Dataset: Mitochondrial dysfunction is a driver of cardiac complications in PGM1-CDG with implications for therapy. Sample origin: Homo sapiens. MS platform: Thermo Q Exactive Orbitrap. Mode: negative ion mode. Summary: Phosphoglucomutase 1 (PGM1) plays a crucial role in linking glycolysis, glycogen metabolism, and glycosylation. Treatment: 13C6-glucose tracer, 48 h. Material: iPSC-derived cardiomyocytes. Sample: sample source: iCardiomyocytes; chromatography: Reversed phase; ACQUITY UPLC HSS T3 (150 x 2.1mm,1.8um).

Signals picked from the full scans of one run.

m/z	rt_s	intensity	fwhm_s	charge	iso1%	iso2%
135.895	528	9.4e6	13	-	-	-
308.098	528	5.2e5	5	-	-	-
197.808	528	1.3e7	17	-	-	-
195.811	528	9.9e6	2	-	-	-
78.959	528	7.0e6	6	-	-	-
176.936	528	5.6e6	3	-	-	-
132.900	528	4.4e6	14	-	-	-
225.841	528	1.9e6	21	-	-	-
317.128	528	4.7e5	5	-	-	-
189.864	529	1.4e6	21	-	-	-
227.838	529	1.2e6	21	-	-	-
265.042	529	3.0e6	15	-	-	-
399.948	530	1.7e6	26	1	21	63
363.019	530	1.2e6	12	-	-	-
78.959	532	1.4e7	4	-	-	-
196.895	532	1.1e7	5	-	-	-
135.895	532	1.1e7	5	-	-	-
195.811	532	1.0e7	4	-	-	-
132.900	532	5.1e6	4	-	-	-
188.866	532	1.2e6	28	-	-	-
197.895	532	1.1e6	6	1	16	-
158.926	532	8.8e5	9	-	-	-
156.991	532	7.0e5	6	-	-	-
150.890	532	5.4e5	20	-	-	-
194.901	532	4.9e5	6	-	-	-
292.923	533	1.6e7	7	-	-	-
390.900	533	4.4e6	7	-	-	-
488.878	533	1.7e6	6	-	-	-
191.020	533	1.1e6	13	-	-	-
586.855	533	9.4e5	6	-	-	-
510.860	534	1.2e6	10	-	-	-
138.890	534	9.0e5	17	-	-	-
608.837	534	6.6e5	8	-	-	-
174.947	534	5.7e5	10	-	-	-
135.895	534	1.2e7	3	1	6	32
195.811	534	1.0e7	3	-	-	-
199.805	534	6.8e6	19	-	-	-
119.035	534	6.2e6	30	-	-	-
132.900	534	5.3e6	3	-	-	-
153.869	534	2.1e6	24	-	-	-
133.014	534	8.2e5	11	-	-	-
162.839	534	6.5e5	23	-	-	-
197.808	535	1.4e7	4	-	-	-
155.866	535	1.3e6	26	-	-	-
146.046	535	1.5e7	2	1	14	17
151.063	535	2.3e6	5	-	-	-
122.907	535	1.2e6	6	-	-	-
140.918	535	6.9e5	6	-	-	-
173.057	535	6.4e5	4	-	-	-
118.042	535	5.1e5	5	-	-	-
148.053	536	7.3e6	4	-	-	-
149.056	536	3.8e6	5	-	-	-
314.905	536	2.6e6	17	-	-	-
412.882	536	2.3e6	15	-	-	-
116.035	536	9.7e5	5	-	-	-
150.059	536	8.8e5	4	-	-	-
134.943	536	1.2e7	3	-	-	-
164.838	536	1.0e6	4	-	-	-
235.800	536	7.4e5	9	-	-	-
287.840	536	6.6e5	18	-	-	-
128.035	537	7.7e6	7	-	-	-
92.035	538	1.9e6	9	-	-	-
256.160	539	8.0e6	6	1	14	67
74.940	539	4.3e6	9	-	-	-
260.154	539	9.2e5	6	-	-	-
200.098	539	1.5e7	10	1	9	68
204.092	539	1.8e6	9	1	9	-
144.035	539	7.4e5	6	-	-	-
420.226	539	7.4e5	6	1	21	46
418.229	539	6.4e5	6	-	-	-
253.101	539	5.6e5	6	-	-	-
255.098	539	5.4e5	6	-	-	-
364.163	540	4.9e5	6	-	-	-
94.925	540	1.5e6	8	-	-	-
154.928	542	3.9e6	9	-	-	-
236.799	542	2.0e6	9	-	-	-
92.928	542	1.8e6	9	-	-	-
228.804	542	1.2e6	9	-	-	-
233.800	542	1.2e6	9	-	-	-
236.804	542	8.1e5	9	-	-	-
233.803	542	8.1e5	9	-	-	-
70.946	542	1.4e7	2	-	-	-
216.928	542	4.0e6	14	-	-	-
234.802	542	1.9e6	9	-	-	-
156.925	542	1.4e6	9	-	-	-
234.799	542	1.3e6	8	-	-	-
232.802	542	1.3e6	9	-	-	-
231.803	542	1.3e6	9	-	-	-
230.801	542	1.1e6	9	-	-	-
232.799	542	7.4e5	9	-	-	-
238.801	542	7.4e5	9	-	-	-
336.887	542	6.3e5	7	-	-	-
198.918	542	6.3e5	11	-	-	-
238.796	542	5.9e5	9	-	-	-
119.035	543	5.8e6	6	-	-	-
253.890	543	1.3e6	2	-	-	-
125.001	543	1.2e6	5	1	13	38
160.842	543	7.2e5	22	-	-	-
203.067	543	6.7e5	5	-	-	-
274.887	543	5.7e5	5	-	-	-
434.864	543	4.8e5	7	-	-	-
195.811	543	1.5e7	5	1	2	-
135.895	543	1.0e7	7	-	-	-
115.921	543	7.5e6	6	-	-	-
164.012	543	6.5e6	7	1	6	29
130.008	543	6.5e6	3	-	-	-
132.900	543	4.7e6	7	-	-	-
255.891	543	2.9e6	3	-	-	-
201.802	543	1.8e6	5	-	-	-
249.892	543	1.6e6	3	-	-	-
252.891	543	1.6e6	3	-	-	-
254.891	543	1.2e6	3	-	-	-
251.890	543	1.1e6	3	-	-	-
193.816	543	1.0e6	5	-	-	-
257.893	543	9.8e5	3	-	-	-
257.888	543	8.1e5	3	-	-	-
127.008	543	7.0e5	6	-	-	-
254.888	543	6.8e5	3	-	-	-
255.887	543	5.0e5	3	-	-	-
185.076	544	1.7e7	2	-	-	-
204.048	544	1.5e6	2	-	-	-
196.895	544	3.5e6	9	-	-	-
149.993	544	2.5e6	24	-	-	-
399.948	544	1.6e6	5	1	24	75
87.009	544	1.2e6	5	-	-	-
90.028	545	5.2e6	13	1	6	17
134.897	545	1.1e6	4	-	-	-
151.990	545	7.3e5	25	-	-	-
91.778	545	6.7e5	4	-	-	-
92.292	545	6.3e5	4	-	-	-
78.959	546	4.6e6	2	-	-	-
182.066	546	2.7e6	10	1	13	-
204.048	546	2.7e6	2	-	-	-
226.012	547	4.3e6	3	-	-	-
221.077	547	3.7e6	3	-	-	-
189.008	547	5.4e5	16	-	-	-
128.012	547	8.9e6	5	-	-	-
87.009	547	2.3e6	3	-	-	-
203.083	547	1.5e6	14	-	-	-
184.073	548	1.9e6	10	-	-	-
90.019	548	1.5e6	11	-	-	-
249.988	548	7.0e5	10	-	-	-
223.032	548	5.6e5	11	-	-	-
190.011	548	1.2e7	6	-	-	-
128.033	548	2.7e6	4	-	-	-
206.055	548	2.2e6	11	-	-	-
259.022	548	1.6e6	21	1	8	-
91.778	548	5.7e5	5	-	-	-
144.046	548	5.3e5	17	-	-	-
116.929	549	9.4e6	7	-	-	-
92.293	549	5.4e5	7	-	-	-
296.056	549	5.1e5	18	-	-	-
119.035	550	7.1e6	8	-	-	-
92.058	550	6.1e5	3	-	-	-
92.044	550	5.4e5	9	-	-	-
241.994	550	5.4e5	13	-	-	-
334.037	550	5.1e5	13	-	-	-
103.040	551	3.7e6	7	-	-	-
78.959	551	5.6e6	6	-	-	-
190.011	552	1.1e7	3	-	-	-
240.996	552	7.5e5	14	-	-	-
127.615	552	4.9e5	4	-	-	-
227.961	552	1.2e7	10	-	-	-
164.012	552	5.2e6	13	-	-	-
228.961	552	1.4e6	10	1	11	-
225.966	552	6.3e5	9	-	-	-
221.077	553	9.8e6	9	1	5	-
211.993	553	2.4e6	9	-	-	-
218.067	553	6.7e5	10	-	-	-
257.078	554	8.3e6	10	1	11	-
129.033	554	2.1e6	7	-	-	-
132.049	554	1.0e6	13	-	-	-
187.001	554	8.9e5	16	-	-	-
133.052	554	4.9e5	9	-	-	-
273.936	554	4.9e5	14	-	-	-
243.059	554	1.1e7	11	-	-	-
208.973	554	1.0e6	22	-	-	-
234.925	554	9.4e5	14	-	-	-
227.016	554	8.3e5	12	1	20	-
240.049	554	7.7e5	11	1	20	-
174.038	555	7.9e6	27	1	3	2
78.959	555	6.7e6	3	-	-	-
210.038	555	3.6e6	4	-	-	-
237.925	555	1.6e6	14	-	-	-
231.926	555	9.3e5	13	-	-	-
276.996	555	8.1e5	11	-	-	-
242.056	555	5.8e5	10	-	-	-
228.964	555	5.6e5	10	-	-	-
127.614	555	4.7e5	11	-	-	-
115.921	555	1.4e7	10	-	-	-
235.924	555	1.0e6	14	-	-	-
209.971	555	5.0e5	24	-	-	-
226.012	556	1.3e7	13	-	-	-
119.035	556	6.9e6	12	-	-	-
207.975	556	1.3e6	25	-	-	-
239.927	556	6.2e5	12	-	-	-
236.925	556	6.0e5	14	-	-	-
244.062	556	6.0e5	11	1	25	-
279.935	556	5.7e5	13	-	-	-
188.022	556	2.0e6	18	-	-	-
233.924	556	5.7e5	13	-	-	-
279.059	557	3.0e6	9	1	12	-
187.991	558	6.0e5	13	-	-	-
141.017	558	1.6e7	7	-	-	-
185.994	558	2.0e6	12	-	-	-
244.974	558	6.2e5	9	-	-	-
210.038	559	6.2e6	8	1	7	-
247.994	559	3.3e6	11	1	7	-
224.023	559	1.4e6	9	-	-	-
238.033	559	8.2e5	9	-	-	-
243.976	559	7.7e5	10	-	-	-
99.009	560	7.7e5	23	-	-	-
206.077	560	1.4e6	11	-	-	-
78.959	561	7.3e6	7	-	-	-
211.993	562	3.3e6	18	-	-	-
218.064	562	6.3e5	14	-	-	-
103.040	563	1.1e7	11	-	-	-
171.007	563	4.0e6	14	-	-	-
189.864	563	5.5e5	17	-	-	-
155.002	563	6.4e6	8	-	-	-
235.974	563	5.4e6	9	-	-	-
202.033	563	1.3e6	25	-	-	-
99.009	563	9.7e5	3	-	-	-
140.012	563	6.8e5	104	-	-	-
146.046	564	2.9e6	123	1	9	-
154.928	564	1.8e6	22	-	-	-
210.931	564	5.2e5	24	-	-	-
87.009	565	1.2e7	9	-	-	-
213.908	565	1.0e6	37	-	-	-
173.013	565	7.6e5	14	-	-	-
256.020	565	6.9e5	10	-	-	-
171.028	565	6.7e5	51	-	-	-
212.911	565	6.5e5	36	-	-	-
130.944	565	8.7e6	14	-	-	-
235.974	565	5.5e6	2	-	-	-
256.041	566	5.0e5	23	-	-	-
217.003	566	1.5e6	63	-	-	-
317.976	566	1.0e6	47	-	-	-
280.168	566	7.2e5	38	-	-	-
306.069	566	6.2e5	11	-	-	-
211.929	567	8.6e5	23	-	-	-
174.947	567	7.7e5	38	-	-	-
271.940	567	6.4e5	40	-	-	-
156.925	567	5.8e5	22	-	-	-
316.978	570	6.7e5	39	-	-	-
178.973	570	5.5e6	39	-	-	-
194.095	570	1.9e6	36	-	-	-
196.092	570	7.0e5	30	-	-	-
234.976	571	9.9e6	47	-	-	-
208.950	571	9.4e5	40	-	-	-
78.919	571	7.5e5	14	-	-	-
132.030	571	5.6e5	100	-	-	-
236.971	571	3.8e6	44	1	7	-
80.917	571	9.3e5	15	-	-	-
260.976	572	6.0e5	38	-	-	-
306.068	573	6.0e5	16	-	-	-
103.040	574	1.3e7	9	-	-	-
238.969	574	5.2e5	43	-	-	-
103.040	576	1.5e7	2	-	-	-
173.046	576	5.1e5	42	-	-	-
91.031	577	1.8e6	6	-	-	-
234.029	578	1.5e6	21	-	-	-
100.004	579	5.7e5	125	-	-	-
103.040	580	1.6e7	4	-	-	-
360.123	581	5.5e5	19	-	-	-
311.093	582	9.1e6	17	-	-	-
330.065	582	5.6e6	18	1	24	4
312.096	582	4.1e6	17	-	-	-
404.053	582	2.6e6	17	1	18	-
332.071	582	2.1e6	17	1	36	15
406.060	582	2.0e6	17	1	26	-
220.093	582	1.5e6	14	-	-	-
615.168	582	1.3e6	8	1	41	-
312.086	582	1.1e6	15	-	-	-
617.175	582	8.9e5	8	1	55	-
272.089	582	7.0e5	16	-	-	-
346.296	582	6.1e5	99	-	-	-
274.095	582	5.6e5	17	-	-	-
637.150	582	5.4e5	9	1	40	82
328.058	582	7.6e6	18	1	18	5
313.100	582	1.8e6	17	-	-	-
307.074	582	5.6e5	4	-	-	-
613.161	584	7.2e5	9	1	36	-
184.986	584	6.8e5	62	-	-	-
309.076	584	5.8e5	16	-	-	-
122.025	584	4.9e6	233	-	-	-
99.009	584	1.2e6	181	-	-	-
426.035	584	8.6e5	20	-	-	-
408.067	584	7.5e5	17	-	-	-
105.019	584	5.9e5	53	-	-	-
428.042	584	5.7e5	20	1	28	-
203.905	584	4.9e5	146	-	-	-
75.009	586	3.0e6	153	-	-	-
119.035	587	7.8e6	29	-	-	-
110.985	587	3.7e6	19	-	-	-
149.056	587	2.0e6	16	1	12	-
151.063	588	7.1e5	14	-	-	-
222.999	588	5.5e5	27	-	-	-
169.062	588	5.5e5	160	-	-	-
192.988	589	5.0e5	17	-	-	-
216.854	589	6.8e5	90	-	-	-
148.053	589	5.3e5	54	-	-	-
72.993	590	9.8e5	173	-	-	-
130.944	590	1.1e7	25	-	-	-
114.934	590	2.3e6	158	-	-	-
91.031	590	8.6e5	6	-	-	-
234.872	590	7.7e5	119	-	-	-
206.968	591	1.5e6	35	-	-	-
300.127	592	1.3e6	54	1	11	-
155.002	592	1.0e7	29	-	-	-
156.991	592	1.2e6	112	-	-	-
144.968	592	5.4e5	35	-	-	-
171.030	593	1.9e6	89	-	-	-
240.871	593	1.2e6	121	-	-	-
239.871	593	4.6e5	40	-	-	-
237.871	593	8.2e5	107	-	-	-
130.944	594	1.2e7	8	-	-	-
127.001	594	2.6e6	180	-	-	-
223.020	594	2.2e6	260	-	-	-
160.062	594	2.0e6	13	1	8	-
296.056	594	7.2e5	21	-	-	-
158.939	594	5.9e5	121	-	-	-
401.130	594	5.1e5	158	-	-	-
117.929	595	5.2e6	160	1	7	-
121.030	595	4.7e6	228	-	-	-
118.927	595	1.4e6	161	-	-	-
204.904	595	1.1e6	145	-	-	-
134.047	595	9.9e5	204	-	-	-
238.870	595	9.0e5	120	-	-	-
162.068	595	8.0e5	13	-	-	-
119.035	595	7.4e6	6	-	-	-
201.026	595	1.4e6	98	-	-	-
265.042	599	7.3e5	21	-	-	-
103.040	600	1.4e7	3	-	-	-
177.012	600	8.4e5	18	-	-	-
188.018	600	1.3e6	21	-	-	-
237.950	600	9.9e5	19	-	-	-
143.992	601	4.8e6	20	-	-	-
159.965	601	1.3e6	19	-	-	-
181.947	601	1.7e6	21	-	-	-
119.035	602	6.9e6	5	-	-	-
130.944	605	1.0e7	8	-	-	-
133.992	607	1.7e6	17	-	-	-
103.040	607	1.2e7	3	-	-	-
146.966	608	7.5e6	16	-	-	-
171.987	608	4.2e6	20	-	-	-
124.984	609	3.6e6	17	-	-	-
376.208	609	5.1e5	17	1	18	-
162.914	610	1.2e6	19	1	12	-
161.914	610	1.1e7	20	-	-	-
90.019	610	9.1e6	4	-	-	-
326.193	610	2.0e6	17	-	-	-
159.919	610	5.6e5	18	-	-	-
200.859	611	5.4e5	45	-	-	-
91.051	613	5.2e5	16	-	-	-
133.061	614	2.3e6	16	1	8	-
130.944	615	1.2e7	5	-	-	-
130.051	615	2.4e6	18	-	-	-
135.068	615	1.6e6	16	-	-	-
174.997	616	3.0e6	10	-	-	-
119.035	618	6.8e6	16	-	-	-
172.022	621	8.4e6	9	1	2	-
203.027	624	4.2e6	14	-	-	-
209.978	624	1.7e6	16	-	-	-
186.007	624	9.8e5	17	-	-	-
254.025	624	8.4e5	17	-	-	-
172.022	624	9.0e6	3	-	-	-
216.048	624	1.2e6	18	-	-	-
187.996	624	1.0e6	17	-	-	-
673.139	624	8.5e5	12	1	44	20
89.016	625	3.1e6	17	-	-	-
147.978	625	5.2e5	17	-	-	-
671.132	625	5.0e5	11	-	-	-
667.119	625	1.9e6	12	1	23	20
672.136	626	2.4e6	11	-	-	-
172.022	626	8.4e6	7	-	-	-
90.020	626	5.7e5	8	-	-	-
160.893	630	1.5e6	232	-	-	-
198.906	630	6.2e5	151	-	-	-
132.924	630	4.5e6	80	-	-	-
116.921	630	4.0e6	73	-	-	-
200.017	630	3.5e6	21	-	-	-
159.894	630	1.5e6	217	-	-	-
164.896	630	1.0e6	160	-	-	-
158.893	630	8.8e5	72	-	-	-
202.903	630	7.6e5	147	-	-	-
202.048	630	4.8e5	14	-	-	-
206.906	630	4.8e5	138	-	-	-
194.095	633	9.6e5	63	-	-	-
119.035	633	6.8e6	25	-	-	-
201.905	634	6.5e5	151	-	-	-
130.944	636	1.3e7	4	-	-	-
158.893	636	7.8e5	4	-	-	-
172.001	637	7.3e6	14	-	-	-
254.004	637	1.1e6	17	-	-	-
111.020	638	6.3e5	196	-	-	-
185.043	639	3.7e6	105	-	-	-
156.895	639	1.3e6	227	-	-	-
172.001	639	6.9e6	9	-	-	-
104.044	640	1.1e6	89	-	-	-
